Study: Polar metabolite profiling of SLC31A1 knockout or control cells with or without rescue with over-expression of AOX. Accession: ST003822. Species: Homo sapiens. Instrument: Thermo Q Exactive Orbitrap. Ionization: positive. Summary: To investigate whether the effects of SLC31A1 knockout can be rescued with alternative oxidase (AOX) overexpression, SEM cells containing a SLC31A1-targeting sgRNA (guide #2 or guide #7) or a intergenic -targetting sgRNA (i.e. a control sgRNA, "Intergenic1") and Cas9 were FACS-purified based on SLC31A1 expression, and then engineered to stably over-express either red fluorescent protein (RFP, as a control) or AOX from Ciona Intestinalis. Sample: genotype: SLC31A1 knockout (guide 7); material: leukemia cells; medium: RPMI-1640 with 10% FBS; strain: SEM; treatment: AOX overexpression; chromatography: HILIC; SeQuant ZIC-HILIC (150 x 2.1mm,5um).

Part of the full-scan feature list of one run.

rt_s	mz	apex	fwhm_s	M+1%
193	306.081	1.1e5	12	-
193	245.194	1.1e5	23	-
193	385.048	9.1e4	15	-
193	524.371	8.2e4	28	-
193	87.399	7.9e4	13	-
193	167.076	6.6e4	12	-
193	362.107	6.1e4	9	-
195	202.071	3.8e5	18	-
195	459.067	3.7e5	23	-
195	193.078	2.4e5	13	-
195	124.039	1.5e5	22	-
195	107.060	1.4e5	35	-
195	213.098	1.1e5	90	-
195	377.162	7.7e4	16	-
195	310.110	6.8e4	13	-
196	165.066	4.0e5	23	-
196	846.897	2.6e5	15	37
196	211.088	2.4e5	18	-
196	154.073	1.4e5	23	-
196	380.035	1.4e5	18	-
196	289.065	1.2e5	18	-
196	84.508	1.2e5	6	-
196	239.085	1.0e5	28	-
196	168.078	9.9e4	21	-
196	245.113	6.6e4	26	-
198	323.103	3.2e5	10	-
198	152.071	3.0e5	15	-
198	479.944	2.4e5	48	-
198	131.034	2.3e5	12	-
198	269.046	1.7e5	7	-
198	245.065	1.4e5	23	-
198	382.069	1.4e5	66	-
198	270.315	1.3e5	41	-
198	185.109	7.4e4	16	-
199	177.066	3.7e5	29	-
199	95.060	2.0e5	23	-
199	242.066	1.1e5	32	-
199	108.068	8.7e4	15	-
199	228.087	7.0e4	7	-
199	156.077	6.9e4	13	-
199	350.059	6.8e4	9	-
199	129.066	6.0e4	22	-
200	235.007	1.3e5	12	-
200	261.087	1.3e5	16	-
200	217.071	8.0e4	18	-
200	270.061	7.6e4	44	-
200	412.935	7.6e4	45	-
200	210.092	5.4e4	10	-
202	229.082	2.4e5	43	-
202	196.080	1.6e5	22	-
202	150.055	1.3e5	37	-
202	185.106	1.1e5	18	-
202	300.201	9.3e4	32	-
202	222.032	8.4e4	22	-
202	341.042	7.4e4	12	-
203	445.945	1.6e5	63	-
203	377.144	1.1e5	21	-
203	214.107	8.1e4	32	-
203	236.103	5.9e4	12	-
205	109.076	6.8e4	18	-
206	431.092	7.6e4	25	-
206	79.029	6.8e4	28	-
208	449.968	1.5e5	47	-
208	129.102	5.7e4	59	-
208	241.150	5.4e4	21	-
208	270.117	5.1e4	12	-
209	842.944	1.5e5	48	-
209	404.074	1.3e5	23	-
209	136.063	1.0e5	18	-
209	258.061	8.0e4	40	-
209	394.288	6.7e4	7	-
209	167.089	6.0e4	22	-
209	187.079	6.0e4	34	-
209	111.493	4.9e4	50	-
209	487.004	4.8e4	22	-
211	169.133	8.0e4	28	-
211	312.118	5.5e4	34	-
211	721.502	5.5e4	9	-
211	90.108	4.6e4	10	-
212	214.090	3.5e5	68	-
212	233.158	1.5e5	29	-
212	84.064	7.6e4	73	-
212	169.086	5.7e4	29	-
212	477.107	4.4e4	18	-
212	72.044	3.5e4	19	-
214	224.055	3.3e4	9	-
215	229.118	2.8e5	26	-
215	234.133	1.3e5	53	-
215	178.050	9.1e4	13	-
215	212.149	7.7e4	31	-
215	272.088	6.4e4	18	-
217	257.088	2.3e5	57	-
217	491.982	1.3e5	152	-
217	446.227	5.1e4	35	-
217	246.097	4.5e4	16	-
217	170.100	4.4e4	19	-
218	196.126	1.0e5	35	-
218	265.062	1.0e5	35	-
218	179.082	9.3e4	26	-
218	168.123	6.4e4	37	-
218	388.086	5.9e4	21	-
220	256.967	9.2e4	23	-
220	230.102	6.5e4	16	-
220	228.087	6.3e4	16	-
220	276.097	4.9e4	9	-
220	160.133	4.9e4	38	-
220	403.304	4.4e4	37	-
220	96.044	3.5e4	9	-
221	268.104	2.5e5	23	-
221	243.061	1.4e5	60	-
221	215.066	1.3e5	50	-
221	150.112	7.2e4	13	-
222	257.091	3.3e5	53	-
222	133.076	2.4e5	57	-
222	257.059	1.4e5	56	-
222	226.119	1.4e5	35	-
222	90.108	7.9e4	12	-
222	428.949	5.8e4	9	-
222	197.128	4.8e4	6	-
222	90.091	4.6e4	22	-
222	187.060	3.6e4	15	-
222	127.050	3.5e4	25	-
222	90.547	3.5e4	82	-
224	154.050	1.3e5	28	-
224	446.111	6.1e4	54	-
224	347.079	5.2e4	38	-
224	295.210	5.1e4	16	-
225	270.097	1.2e5	28	-
225	257.189	8.1e4	19	-
225	256.970	6.9e4	25	-
225	283.092	4.3e4	40	-
225	128.143	4.0e4	22	-
225	185.027	3.4e4	7	-
225	90.218	3.2e4	9	-
227	257.066	3.3e5	56	-
227	445.951	1.3e5	16	-
227	313.143	5.8e4	56	-
227	147.055	5.4e4	46	-
227	140.034	3.7e4	15	-
227	172.097	3.6e4	19	-
227	209.153	3.6e4	10	-
228	258.074	3.1e5	60	-
228	257.112	7.1e4	23	-
228	100.076	4.7e4	46	-
228	352.320	4.4e4	87	-
228	521.097	4.1e4	28	-
228	149.074	3.0e4	9	-
230	257.063	3.4e5	59	-
230	869.937	1.2e5	51	47
230	257.185	9.6e4	40	-
230	274.274	6.0e4	71	-
230	214.119	5.6e4	48	-
230	144.175	4.4e4	29	-
231	269.077	1.1e5	24	-
231	369.108	8.3e4	16	-
231	227.066	5.8e4	41	-
231	210.087	3.8e4	26	-
233	285.054	8.0e4	28	-
233	225.087	6.0e4	26	-
233	261.087	4.2e4	13	-
233	834.596	3.9e4	13	-
233	294.116	3.8e4	28	-
233	245.077	3.1e4	10	-
233	816.640	2.9e4	13	-
234	164.055	8.4e4	16	-
234	231.069	5.6e4	34	-
234	213.082	3.9e4	7	-
236	335.006	4.7e4	18	-
236	151.050	3.7e4	24	-
237	843.939	1.1e5	50	-
237	90.108	1.0e5	7	-
237	146.045	8.9e4	16	-
237	158.190	6.6e4	44	-
237	127.032	4.5e4	6	-
237	90.218	3.9e4	15	-
239	151.087	4.2e5	59	-
239	202.108	1.2e5	94	-
239	256.967	9.0e4	15	-
239	237.087	5.1e4	31	-
239	371.314	4.2e4	9	-
239	113.107	4.0e4	37	-
240	96.044	5.3e4	16	-
240	227.212	4.7e4	15	-
240	295.210	4.0e4	13	-
240	139.039	4.0e4	12	-
240	160.097	3.6e4	35	-
240	254.113	3.5e4	15	-
242	123.080	4.7e4	19	-
242	211.089	4.0e4	9	-
243	365.090	7.9e4	40	-
243	244.081	5.6e4	25	-
243	257.112	4.1e4	29	-
243	830.903	4.0e4	26	-
243	170.100	3.3e4	9	-
245	90.108	1.0e5	13	-
245	199.071	6.0e4	59	-
245	431.035	5.0e4	28	-
245	175.090	4.9e4	9	-
245	215.074	4.6e4	31	-
245	228.087	4.5e4	24	-
